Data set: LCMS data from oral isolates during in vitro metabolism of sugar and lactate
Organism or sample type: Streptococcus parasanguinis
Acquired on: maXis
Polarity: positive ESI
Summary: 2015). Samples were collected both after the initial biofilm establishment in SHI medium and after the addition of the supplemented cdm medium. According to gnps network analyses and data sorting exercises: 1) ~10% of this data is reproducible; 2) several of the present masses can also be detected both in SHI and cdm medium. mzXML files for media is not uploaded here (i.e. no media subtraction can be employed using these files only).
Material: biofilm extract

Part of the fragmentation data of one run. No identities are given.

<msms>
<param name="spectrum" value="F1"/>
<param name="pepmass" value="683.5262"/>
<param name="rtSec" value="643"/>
<mz>308.228 326.236 338.237 339.236 356.245 383.215 384.244 637.514 638.524 683.523</mz>
<y>23 37 100 30 46 23 79 20 26 92</y>
</msms>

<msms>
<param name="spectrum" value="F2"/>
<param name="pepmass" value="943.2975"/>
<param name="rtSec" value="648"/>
<mz>255.737 322.271 323.206 323.273 644.012 647.249 652.591 710.737 824.733 883.758</mz>
<y>8 100 6 36 23 7 7 8 6 6</y>
</msms>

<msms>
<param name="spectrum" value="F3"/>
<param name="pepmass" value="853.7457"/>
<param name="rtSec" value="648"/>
<mz>120.962 322.271 323.276 398.339 553.456 554.467 644.006 647.036 714.195 719.866</mz>
<y>14 100 16 15 66 24 15 15 18 19</y>
</msms>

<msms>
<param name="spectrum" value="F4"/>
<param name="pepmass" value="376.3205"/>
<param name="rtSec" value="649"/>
<mz>135.004 148.858 183.127 188.898 195.940 252.232 307.910 327.817 351.955 376.317</mz>
<y>9 9 9 8 10 9 8 10 10 100</y>
</msms>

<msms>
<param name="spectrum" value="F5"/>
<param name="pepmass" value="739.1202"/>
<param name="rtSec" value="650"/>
<mz>116.053 118.049 172.116 173.120 401.025 402.024 403.017 419.035 441.281 739.119</mz>
<y>41 13 100 10 34 11 10 15 12 52</y>
</msms>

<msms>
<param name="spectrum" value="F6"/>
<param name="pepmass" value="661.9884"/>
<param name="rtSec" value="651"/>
<mz>172.115 309.204 322.271 323.272 361.080 362.089 363.079 365.136 618.173 659.986</mz>
<y>45 13 100 42 69 15 22 21 19 66</y>
</msms>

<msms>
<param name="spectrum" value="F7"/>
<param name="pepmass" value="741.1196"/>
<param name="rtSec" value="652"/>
<mz>116.053 172.115 173.118 401.024 403.021 404.022 419.028 422.041 739.119 741.114</mz>
<y>38 100 25 20 28 14 20 14 53 22</y>
</msms>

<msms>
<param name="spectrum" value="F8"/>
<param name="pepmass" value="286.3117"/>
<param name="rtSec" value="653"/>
<mz>98.069 161.891 177.168 185.985 195.177 267.124 268.296 284.296 284.329 286.310</mz>
<y>6 7 6 7 6 8 7 6 13 100</y>
</msms>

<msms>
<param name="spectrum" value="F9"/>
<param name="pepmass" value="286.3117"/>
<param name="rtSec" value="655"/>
<mz>116.034 143.970 159.123 169.103 239.178 259.237 268.296 270.230 284.328 286.309</mz>
<y>6 6 8 7 6 6 7 6 16 100</y>
</msms>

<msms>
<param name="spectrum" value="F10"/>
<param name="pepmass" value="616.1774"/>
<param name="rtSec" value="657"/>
<mz>304.970 439.934 471.197 498.152 555.183 556.172 557.159 558.177 614.185 616.178</mz>
<y>21 23 20 21 32 26 58 39 29 100</y>
</msms>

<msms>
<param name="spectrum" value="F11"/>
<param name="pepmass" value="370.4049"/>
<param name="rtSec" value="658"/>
<mz>119.098 192.976 203.218 309.057 327.244 334.233 360.882 361.253 368.425 370.406</mz>
<y>15 14 14 16 20 13 13 17 21 100</y>
</msms>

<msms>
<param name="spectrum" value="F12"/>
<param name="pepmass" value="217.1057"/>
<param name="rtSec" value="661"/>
<mz>111.057 128.988 129.004 152.950 172.037 174.989 175.108 199.066 215.256 217.104</mz>
<y>4 5 12 8 9 6 6 7 6 100</y>
</msms>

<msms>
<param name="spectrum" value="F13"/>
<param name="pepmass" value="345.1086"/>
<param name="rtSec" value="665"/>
<mz>100.074 122.107 156.138 157.140 194.932 201.927 277.067 312.157 343.202 345.106</mz>
<y>2 2 29 3 2 2 2 2 2 100</y>
</msms>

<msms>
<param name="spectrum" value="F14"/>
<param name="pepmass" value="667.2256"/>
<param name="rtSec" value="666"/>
<mz>156.138 345.107 346.108 347.105</mz>
<y>15 100 18 12</y>
</msms>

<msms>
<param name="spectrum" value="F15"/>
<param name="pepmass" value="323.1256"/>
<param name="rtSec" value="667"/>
<mz>100.076 148.992 156.138 157.141 162.906 170.969 173.113 233.065 266.169 295.104</mz>
<y>8 4 100 12 5 4 4 4 4 4</y>
</msms>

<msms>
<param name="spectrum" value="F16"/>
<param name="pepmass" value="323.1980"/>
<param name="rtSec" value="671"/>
<mz>156.137 163.028 261.076 285.273 292.233 294.175 317.174 321.148 321.183 323.194</mz>
<y>7 7 7 6 6 6 9 6 7 100</y>
</msms>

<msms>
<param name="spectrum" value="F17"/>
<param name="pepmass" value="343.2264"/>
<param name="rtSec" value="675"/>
<mz>135.115 165.120 184.070 204.944 256.068 274.918 304.255 319.204 341.203 343.223</mz>
<y>9 10 9 11 9 9 14 14 10 100</y>
</msms>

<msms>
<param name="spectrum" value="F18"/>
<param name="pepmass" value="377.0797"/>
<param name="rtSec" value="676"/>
<mz>160.928 197.030 209.113 220.928 317.179 353.757 365.776 374.298 375.308 377.077</mz>
<y>5 6 4 5 4 6 4 12 7 100</y>
</msms>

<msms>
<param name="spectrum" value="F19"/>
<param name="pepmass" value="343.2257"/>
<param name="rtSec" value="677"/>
<mz>124.119 144.955 184.074 274.189 299.114 300.293 302.127 303.217 312.147 343.225</mz>
<y>12 14 19 13 13 13 12 13 14 100</y>
</msms>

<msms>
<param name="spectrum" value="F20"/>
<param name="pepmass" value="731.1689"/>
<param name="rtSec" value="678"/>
<mz>135.001 374.302 375.305 376.304 377.079 378.080 379.075 380.078 589.555 591.573</mz>
<y>4 21 4 5 100 21 22 7 6 5</y>
</msms>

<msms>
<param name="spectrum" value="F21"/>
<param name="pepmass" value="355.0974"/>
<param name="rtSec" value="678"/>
<mz>126.138 156.138 157.143 221.224 265.273 318.291 331.296 332.235 336.298 355.097</mz>
<y>10 100 14 9 8 8 15 11 15 41</y>
</msms>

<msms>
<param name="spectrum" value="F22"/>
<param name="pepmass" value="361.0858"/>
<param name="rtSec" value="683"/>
<mz>116.052 172.115 173.118 174.111 229.198 270.989 278.288 281.093 288.935 361.083</mz>
<y>20 100 11 10 6 7 6 6 6 13</y>
</msms>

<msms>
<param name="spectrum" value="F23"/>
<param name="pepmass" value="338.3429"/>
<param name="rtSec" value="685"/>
<mz>116.053 172.115 173.118</mz>
<y>23 100 14</y>
</msms>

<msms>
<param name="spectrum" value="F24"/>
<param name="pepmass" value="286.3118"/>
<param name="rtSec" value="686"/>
<mz>145.104 162.137 176.906 200.076 223.959 241.201 268.916 269.236 284.333 286.310</mz>
<y>9 9 11 10 10 12 13 11 9 100</y>
</msms>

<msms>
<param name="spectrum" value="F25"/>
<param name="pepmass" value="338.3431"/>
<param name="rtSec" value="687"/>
<mz>116.053 117.057 118.051 172.115 173.118 174.114 268.264 274.157 274.819 294.875</mz>
<y>14 4 3 100 12 3 4 4 3 4</y>
</msms>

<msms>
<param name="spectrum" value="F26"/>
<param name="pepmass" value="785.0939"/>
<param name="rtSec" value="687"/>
<mz>166.068 172.118 184.073 185.080 423.285 445.000 447.994 584.261 737.332 783.571</mz>
<y>13 14 100 15 13 17 17 13 15 26</y>
</msms>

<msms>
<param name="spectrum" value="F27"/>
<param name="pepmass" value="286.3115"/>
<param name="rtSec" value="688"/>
<mz>69.913 135.078 141.170 151.115 160.953 186.053 205.940 215.131 278.125 286.310</mz>
<y>9 10 9 9 9 9 9 10 10 100</y>
</msms>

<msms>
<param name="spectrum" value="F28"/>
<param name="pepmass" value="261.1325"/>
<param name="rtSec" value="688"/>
<mz>147.001 150.126 172.118 188.955 198.963 201.037 207.003 222.122 259.280 261.129</mz>
<y>11 10 9 9 12 9 12 11 9 100</y>
</msms>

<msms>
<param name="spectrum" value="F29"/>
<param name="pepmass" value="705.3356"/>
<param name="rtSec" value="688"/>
<mz>116.052 172.117 184.072 217.102 361.082 365.135 367.237 368.245 563.544 564.528</mz>
<y>9 8 13 6 8 9 100 24 9 7</y>
</msms>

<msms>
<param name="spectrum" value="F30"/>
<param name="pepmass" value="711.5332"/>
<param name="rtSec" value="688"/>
<mz>116.058 146.984 226.953 314.158 367.239 368.239 369.236 375.261 528.474 711.531</mz>
<y>8 9 14 8 100 12 11 8 10 14</y>
</msms>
